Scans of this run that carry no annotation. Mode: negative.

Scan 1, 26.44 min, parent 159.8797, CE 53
ms2 = [(61.9884, 51), (69.9904, 6), (74.0747, 6), (91.9893, 9), (141.8695, 100), (159.8802, 65)]

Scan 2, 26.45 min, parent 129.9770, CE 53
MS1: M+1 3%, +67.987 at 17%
ms2 = [(61.9883, 100), (91.9921, 6)]

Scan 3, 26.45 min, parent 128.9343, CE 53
ms2 = [(58.6873, 10), (68.7865, 11), (84.9439, 100), (86.7342, 13), (99.5844, 11)]

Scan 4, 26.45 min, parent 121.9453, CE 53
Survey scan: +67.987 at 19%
ms2 = [(61.9883, 100), (83.9018, 5), (91.9886, 7), (91.9941, 6), (94.0304, 10)]

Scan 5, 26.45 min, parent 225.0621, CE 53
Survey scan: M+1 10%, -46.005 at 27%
ms2 = [(51.0063, 19), (59.0137, 27), (61.9884, 95), (87.9261, 29), (89.0251, 33), (104.0136, 28), (104.9293, 100)]

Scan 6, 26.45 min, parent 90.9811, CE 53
ms2 = [(63.6201, 100), (84.8028, 92)]

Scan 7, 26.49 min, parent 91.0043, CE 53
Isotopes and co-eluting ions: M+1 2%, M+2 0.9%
ms2 = [(50.4462, 100), (58.6681, 92)]

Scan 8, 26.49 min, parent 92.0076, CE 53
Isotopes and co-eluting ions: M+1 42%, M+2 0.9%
ms2 = [(54.8750, 82), (71.1038, 77), (81.7243, 85), (88.1151, 78), (90.2243, 100)]

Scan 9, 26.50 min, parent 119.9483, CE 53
ms2 = [(61.9883, 100)]

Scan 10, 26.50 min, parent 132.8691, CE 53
ms2 = [(68.9958, 85), (71.0141, 11), (91.9899, 18), (112.9873, 17), (115.0051, 15), (132.8691, 100)]

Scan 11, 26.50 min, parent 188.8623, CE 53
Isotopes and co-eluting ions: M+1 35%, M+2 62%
ms2 = [(50.9880, 5), (61.9883, 100), (62.9854, 10), (66.9745, 7), (124.8926, 19), (133.1778, 7), (142.8699, 25), (160.8807, 16)]

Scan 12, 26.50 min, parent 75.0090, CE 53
ms2 = [(52.8496, 8), (72.9934, 10), (75.0090, 100)]

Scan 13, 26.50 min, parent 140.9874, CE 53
ms2 = [(71.1101, 55), (78.0419, 53), (91.9893, 100)]

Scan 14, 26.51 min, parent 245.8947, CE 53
ms2 = [(61.9883, 100)]

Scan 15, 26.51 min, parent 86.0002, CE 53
ms2 = [(68.2317, 100)]

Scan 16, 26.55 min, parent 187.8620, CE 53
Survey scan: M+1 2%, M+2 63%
ms2 = [(61.9883, 100), (141.8695, 66), (159.8800, 45), (187.8620, 7)]

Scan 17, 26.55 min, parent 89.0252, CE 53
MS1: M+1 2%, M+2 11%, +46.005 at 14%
ms2 = [(51.7565, 2), (52.8327, 2), (85.7160, 2), (89.0251, 100)]

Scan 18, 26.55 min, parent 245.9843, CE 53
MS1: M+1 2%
ms2 = [(61.9883, 100)]

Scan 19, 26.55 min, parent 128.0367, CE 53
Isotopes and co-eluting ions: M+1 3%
ms2 = [(65.1229, 13), (91.9927, 25), (101.7915, 13), (128.0370, 100)]

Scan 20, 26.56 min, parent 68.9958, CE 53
ms2 = [(63.4672, 100)]

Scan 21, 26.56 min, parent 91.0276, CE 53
ms2 = [(58.7505, 78), (66.5236, 95), (76.9528, 100)]

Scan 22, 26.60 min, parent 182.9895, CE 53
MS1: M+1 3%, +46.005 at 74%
ms2 = [(68.9959, 100), (112.9871, 29)]

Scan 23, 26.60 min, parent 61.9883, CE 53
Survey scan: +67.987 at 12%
ms2 = [(61.9884, 100)]

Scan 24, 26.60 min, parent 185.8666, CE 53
ms2 = [(50.0752, 4), (61.9883, 100), (91.9928, 8), (139.8744, 71), (157.8848, 39)]

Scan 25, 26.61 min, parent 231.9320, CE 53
ms2 = [(50.9115, 3), (61.9884, 100), (76.0784, 4), (99.9269, 12), (117.0844, 4), (133.8540, 4), (146.9670, 4)]

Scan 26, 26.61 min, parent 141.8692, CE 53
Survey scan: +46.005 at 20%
ms2 = [(62.9798, 35), (69.9037, 37), (91.9891, 82), (91.9940, 44), (141.8693, 100)]

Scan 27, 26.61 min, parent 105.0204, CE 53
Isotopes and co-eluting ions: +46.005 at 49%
ms2 = [(50.9908, 14), (59.0138, 100), (74.0869, 16), (91.9890, 21)]

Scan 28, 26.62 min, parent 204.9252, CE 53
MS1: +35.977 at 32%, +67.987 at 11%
ms2 = [(61.9883, 100), (82.0931, 7), (84.9170, 7), (91.9906, 12), (184.0283, 9), (194.9985, 7), (201.9796, 9)]

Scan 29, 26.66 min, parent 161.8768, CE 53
ms2 = [(50.0353, 13), (61.9885, 16), (68.0567, 14), (91.9888, 21), (91.9935, 18), (143.8665, 100), (152.0672, 16), (161.8771, 89)]

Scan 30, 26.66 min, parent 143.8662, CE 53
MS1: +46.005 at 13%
ms2 = [(63.8932, 65), (68.9505, 74), (135.2084, 70), (143.8664, 100)]

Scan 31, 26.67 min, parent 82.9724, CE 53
ms2 = [(55.0235, 96), (56.9471, 100)]

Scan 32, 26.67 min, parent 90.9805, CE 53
ms2 = [(50.7009, 70), (54.9476, 79), (58.0964, 84), (73.7378, 76), (75.9181, 81), (79.7045, 100)]

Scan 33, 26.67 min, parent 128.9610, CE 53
ms2 = [(60.0533, 12), (72.0189, 14), (84.9436, 100), (110.9920, 13)]

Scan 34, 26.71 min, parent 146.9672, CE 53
ms2 = [(61.9883, 100)]

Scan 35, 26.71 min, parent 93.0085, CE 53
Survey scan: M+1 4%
ms2 = [(65.0147, 100), (93.0103, 88)]

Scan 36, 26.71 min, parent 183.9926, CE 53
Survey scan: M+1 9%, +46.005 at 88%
ms2 = [(57.9755, 11), (68.9958, 100), (69.9993, 57), (91.9896, 6), (91.9948, 5), (112.9873, 10), (113.9905, 23), (157.9716, 6)]

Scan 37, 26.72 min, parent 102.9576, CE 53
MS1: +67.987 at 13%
ms2 = [(54.4292, 83), (63.8541, 85), (67.6479, 82), (72.0660, 100)]

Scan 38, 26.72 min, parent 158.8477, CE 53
ms2 = [(81.9824, 27), (91.9897, 29), (151.1903, 29), (158.8481, 100)]

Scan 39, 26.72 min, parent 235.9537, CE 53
ms2 = [(52.8604, 4), (61.9883, 100), (69.3653, 4), (85.2090, 4), (136.7451, 4)]

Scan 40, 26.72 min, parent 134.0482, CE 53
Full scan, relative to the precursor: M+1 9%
ms2 = [(57.0004, 17), (63.0358, 16), (80.9612, 18), (91.9906, 18), (92.0260, 22), (93.8706, 18), (107.0376, 53), (108.0852, 16), (134.0485, 100)]

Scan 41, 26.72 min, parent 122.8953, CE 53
ms2 = [(52.5199, 78), (53.0643, 91), (57.8192, 100), (73.0039, 85), (101.6484, 98), (107.2067, 90), (120.1286, 95)]

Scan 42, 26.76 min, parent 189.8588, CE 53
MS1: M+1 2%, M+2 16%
ms2 = [(61.9883, 100), (143.8666, 65), (161.8772, 42), (189.8593, 6)]

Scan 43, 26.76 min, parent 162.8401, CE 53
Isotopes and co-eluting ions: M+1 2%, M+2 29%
ms2 = [(53.0404, 2), (61.9883, 23), (91.9749, 2), (91.9913, 5), (108.8793, 2), (109.0877, 2), (162.8405, 100)]

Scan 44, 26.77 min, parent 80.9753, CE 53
ms2 = [(51.3787, 100), (51.9318, 88), (58.6596, 95)]

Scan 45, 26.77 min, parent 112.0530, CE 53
ms2 = [(52.4583, 6), (58.8444, 7), (65.1181, 7), (94.9277, 7), (112.0531, 100)]

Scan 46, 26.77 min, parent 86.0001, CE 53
ms2 = [(51.5226, 14), (54.4179, 15), (68.2870, 16), (71.0898, 17), (76.3915, 16), (86.0002, 100)]

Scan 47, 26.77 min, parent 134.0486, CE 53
ms2 = [(53.5586, 19), (80.8092, 19), (91.9925, 40), (107.0380, 51), (134.0487, 100)]

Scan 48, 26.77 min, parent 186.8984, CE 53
ms2 = [(51.1399, 4), (61.9883, 100), (67.7948, 4), (71.8670, 4), (91.9909, 6), (112.6332, 5), (113.2658, 4), (122.8958, 31), (177.7619, 5)]

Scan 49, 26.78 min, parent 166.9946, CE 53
ms2 = [(53.7325, 18), (57.2558, 17), (58.1552, 17), (60.0075, 15), (61.7446, 17), (68.9959, 100), (81.8492, 22), (96.6817, 19), (105.2080, 20)]

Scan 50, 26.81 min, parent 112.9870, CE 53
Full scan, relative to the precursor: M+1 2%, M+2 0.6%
ms2 = [(68.9959, 100), (112.9871, 5)]

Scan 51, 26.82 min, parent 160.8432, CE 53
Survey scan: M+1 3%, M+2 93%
ms2 = [(63.9146, 1), (73.0297, 2), (91.9931, 1), (113.0264, 2), (160.8435, 100)]

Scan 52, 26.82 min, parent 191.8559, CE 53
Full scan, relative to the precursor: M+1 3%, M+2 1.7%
ms2 = [(61.9883, 100), (91.9917, 5), (145.8636, 53), (163.8741, 34), (191.8568, 8)]

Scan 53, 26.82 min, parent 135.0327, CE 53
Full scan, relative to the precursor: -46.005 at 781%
ms2 = [(65.0145, 48), (66.0099, 16), (89.0253, 18), (91.9893, 15), (91.9943, 12), (92.0262, 100), (135.0326, 60)]

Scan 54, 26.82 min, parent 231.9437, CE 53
ms2 = [(61.9884, 100), (83.9096, 3), (99.9266, 13), (171.1015, 3)]

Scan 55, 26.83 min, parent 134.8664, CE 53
ms2 = [(57.8902, 9), (65.0147, 40), (66.0098, 15), (89.0251, 20), (92.0260, 59), (96.9989, 9), (134.8667, 100)]

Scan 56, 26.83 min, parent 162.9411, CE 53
ms2 = [(54.9476, 6), (61.9883, 100), (85.4227, 6), (109.4551, 6), (120.5534, 7)]

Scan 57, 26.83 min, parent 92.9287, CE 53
ms2 = [(54.3675, 95), (61.6141, 88), (63.0448, 91), (64.0068, 100), (65.1260, 92)]

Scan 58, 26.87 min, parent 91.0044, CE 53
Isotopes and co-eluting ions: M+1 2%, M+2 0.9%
ms2 = [(52.8275, 76), (55.9446, 84), (56.3334, 100), (59.3641, 73), (64.0107, 75), (81.6186, 93), (82.0339, 81)]

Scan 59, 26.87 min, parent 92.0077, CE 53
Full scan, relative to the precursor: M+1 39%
ms2 = [(54.5694, 86), (62.1002, 87), (63.2300, 95), (88.8805, 100)]

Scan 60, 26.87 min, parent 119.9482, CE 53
ms2 = [(61.9884, 100)]

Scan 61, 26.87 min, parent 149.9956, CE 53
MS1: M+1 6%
ms2 = [(91.9884, 71), (91.9939, 80), (106.0061, 84), (149.9954, 100)]

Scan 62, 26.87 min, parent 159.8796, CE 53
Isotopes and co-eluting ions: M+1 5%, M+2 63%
ms2 = [(61.9883, 53), (91.9918, 19), (141.8693, 100), (159.8798, 81)]

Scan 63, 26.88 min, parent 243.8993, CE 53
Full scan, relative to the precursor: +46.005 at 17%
ms2 = [(61.9884, 100), (89.9267, 5), (243.9005, 5)]

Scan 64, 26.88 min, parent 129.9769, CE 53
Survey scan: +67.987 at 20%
ms2 = [(61.9883, 100)]

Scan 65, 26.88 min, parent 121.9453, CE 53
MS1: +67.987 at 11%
ms2 = [(50.9068, 4), (61.9883, 100), (91.9908, 8), (94.0304, 7)]

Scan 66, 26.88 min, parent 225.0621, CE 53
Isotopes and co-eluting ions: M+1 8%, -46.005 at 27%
ms2 = [(59.0138, 36), (61.9883, 100), (66.0887, 19), (74.0985, 19), (87.9260, 31), (104.9294, 65)]

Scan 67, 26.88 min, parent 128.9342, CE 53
ms2 = [(53.2375, 14), (74.4897, 14), (84.9437, 100), (94.6089, 15)]

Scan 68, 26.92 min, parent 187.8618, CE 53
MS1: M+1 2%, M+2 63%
ms2 = [(61.9883, 100), (141.8694, 64), (159.8800, 43), (187.8619, 7)]

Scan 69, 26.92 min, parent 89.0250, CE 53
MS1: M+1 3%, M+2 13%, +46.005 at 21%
ms2 = [(71.0140, 4), (76.1479, 2), (89.0252, 100)]

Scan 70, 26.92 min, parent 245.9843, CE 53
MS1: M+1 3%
ms2 = [(61.9884, 100)]

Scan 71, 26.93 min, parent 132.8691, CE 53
ms2 = [(63.0378, 10), (68.9958, 94), (71.0140, 22), (91.9897, 13), (92.8757, 11), (112.9872, 18), (115.0047, 27), (132.8692, 100)]

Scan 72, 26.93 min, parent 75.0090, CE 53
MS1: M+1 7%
ms2 = [(53.5810, 10), (56.0146, 10), (57.7406, 13), (75.0089, 100)]

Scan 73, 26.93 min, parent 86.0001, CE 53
ms2 = [(60.1568, 96), (61.8398, 100)]

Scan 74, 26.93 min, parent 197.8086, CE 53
ms2 = [(61.0041, 6), (61.9883, 100), (68.9957, 8), (81.9014, 6), (113.8835, 6), (195.1597, 6)]

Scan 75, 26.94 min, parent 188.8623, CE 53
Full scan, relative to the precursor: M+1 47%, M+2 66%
ms2 = [(61.9883, 100), (91.9896, 10), (124.8927, 20), (142.8701, 36), (160.8801, 20)]

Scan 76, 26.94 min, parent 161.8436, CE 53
ms2 = [(57.9182, 13), (59.9933, 11), (61.9883, 28), (91.9898, 21), (143.8665, 100), (161.8435, 25)]

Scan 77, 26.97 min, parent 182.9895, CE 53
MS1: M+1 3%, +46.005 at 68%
ms2 = [(68.9958, 100), (112.9869, 29)]

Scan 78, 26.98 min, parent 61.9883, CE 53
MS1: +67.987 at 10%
ms2 = [(61.9884, 100)]

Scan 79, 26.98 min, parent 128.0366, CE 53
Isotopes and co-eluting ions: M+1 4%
ms2 = [(55.2492, 8), (55.4890, 6), (67.1910, 7), (103.9604, 8), (107.0454, 10), (118.7776, 8), (119.2544, 8), (128.0368, 100)]

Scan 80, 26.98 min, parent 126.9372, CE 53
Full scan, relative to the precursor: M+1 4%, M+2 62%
ms2 = [(82.9466, 100), (91.9891, 15), (102.0103, 10)]

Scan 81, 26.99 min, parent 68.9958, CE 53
ms2 = [(53.2898, 82), (55.6034, 86), (57.0296, 100)]

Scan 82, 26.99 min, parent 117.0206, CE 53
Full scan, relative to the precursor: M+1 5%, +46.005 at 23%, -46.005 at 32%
ms2 = [(61.0904, 10), (73.0298, 100), (91.9933, 19), (99.9267, 42), (117.0211, 20)]

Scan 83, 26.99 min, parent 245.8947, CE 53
ms2 = [(61.9883, 100)]

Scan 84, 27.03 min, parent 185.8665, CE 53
ms2 = [(57.9701, 5), (61.9883, 100), (91.9912, 14), (139.8741, 68), (147.1084, 7), (157.8845, 50), (162.0565, 5)]

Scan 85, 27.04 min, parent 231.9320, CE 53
ms2 = [(61.9883, 100), (71.9034, 3), (91.9915, 4), (99.9270, 14)]

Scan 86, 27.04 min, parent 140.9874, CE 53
ms2 = [(51.8875, 72), (62.9787, 89), (66.2817, 85), (120.6991, 85), (133.5255, 100)]

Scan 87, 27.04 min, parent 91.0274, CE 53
ms2 = [(76.6633, 92), (77.4604, 94), (78.3493, 100)]

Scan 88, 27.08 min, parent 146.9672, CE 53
ms2 = [(61.9884, 100)]

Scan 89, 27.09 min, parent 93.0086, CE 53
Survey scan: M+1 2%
ms2 = [(65.0144, 94), (68.9288, 41), (93.0103, 100)]

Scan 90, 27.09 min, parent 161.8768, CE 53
ms2 = [(61.9883, 16), (143.8663, 100), (161.8773, 63)]

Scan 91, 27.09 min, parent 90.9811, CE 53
ms2 = [(53.9757, 81), (54.0507, 78), (55.0049, 72), (61.9162, 80), (68.9201, 86), (69.0680, 75), (70.1020, 74), (73.0404, 100), (81.0584, 89), (88.0250, 88)]

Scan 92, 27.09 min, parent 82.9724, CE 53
ms2 = [(78.4121, 88), (79.4180, 100)]

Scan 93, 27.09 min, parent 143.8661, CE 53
ms2 = [(69.0934, 39), (73.0757, 31), (91.9911, 100), (143.8671, 45)]

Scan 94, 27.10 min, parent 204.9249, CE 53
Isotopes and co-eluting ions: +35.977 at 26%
ms2 = [(55.9799, 5), (61.9883, 100), (71.9255, 5), (91.9893, 11), (91.9940, 6), (94.0424, 6), (119.9479, 6)]

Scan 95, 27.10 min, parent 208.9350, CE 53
ms2 = [(53.0673, 60), (61.9883, 79), (91.9929, 100), (132.8913, 69), (146.8599, 79)]

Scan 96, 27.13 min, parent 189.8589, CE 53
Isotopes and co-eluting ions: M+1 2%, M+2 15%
ms2 = [(61.9883, 100), (143.8665, 64), (161.8770, 43), (189.8595, 6)]

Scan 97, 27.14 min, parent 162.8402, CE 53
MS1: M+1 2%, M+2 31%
ms2 = [(61.9883, 22), (91.9910, 2), (104.0849, 1), (150.1173, 2), (162.8405, 100)]

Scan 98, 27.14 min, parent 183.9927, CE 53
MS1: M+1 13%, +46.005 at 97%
ms2 = [(57.9755, 9), (68.9958, 100), (69.9993, 55), (91.9925, 5), (100.9782, 4), (112.9873, 5), (113.9904, 16), (115.1552, 5), (132.8521, 4)]

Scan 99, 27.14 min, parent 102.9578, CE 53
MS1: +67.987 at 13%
ms2 = [(61.9886, 100), (63.6301, 45), (64.0755, 49), (70.7887, 56), (74.1912, 53), (91.9895, 73), (96.7027, 59)]

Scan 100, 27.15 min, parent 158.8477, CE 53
ms2 = [(57.0901, 18), (72.2415, 20), (86.7173, 16), (91.9907, 45), (95.4577, 20), (142.8802, 17), (146.3936, 18), (156.4399, 19), (158.8481, 100)]

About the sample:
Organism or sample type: Mus musculus
Acquired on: Thermo Q Exactive Orbitrap
Material: duodenum intestinal content
Treatment: vehicle (saline)
Time: 4 h after injection
This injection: treatment group: Vehicle; chromatography: HILIC; Merck SeQuant ZIC-HILIC (150 x 2.1 mm, 5 µm); sample source: Intestinal content
Data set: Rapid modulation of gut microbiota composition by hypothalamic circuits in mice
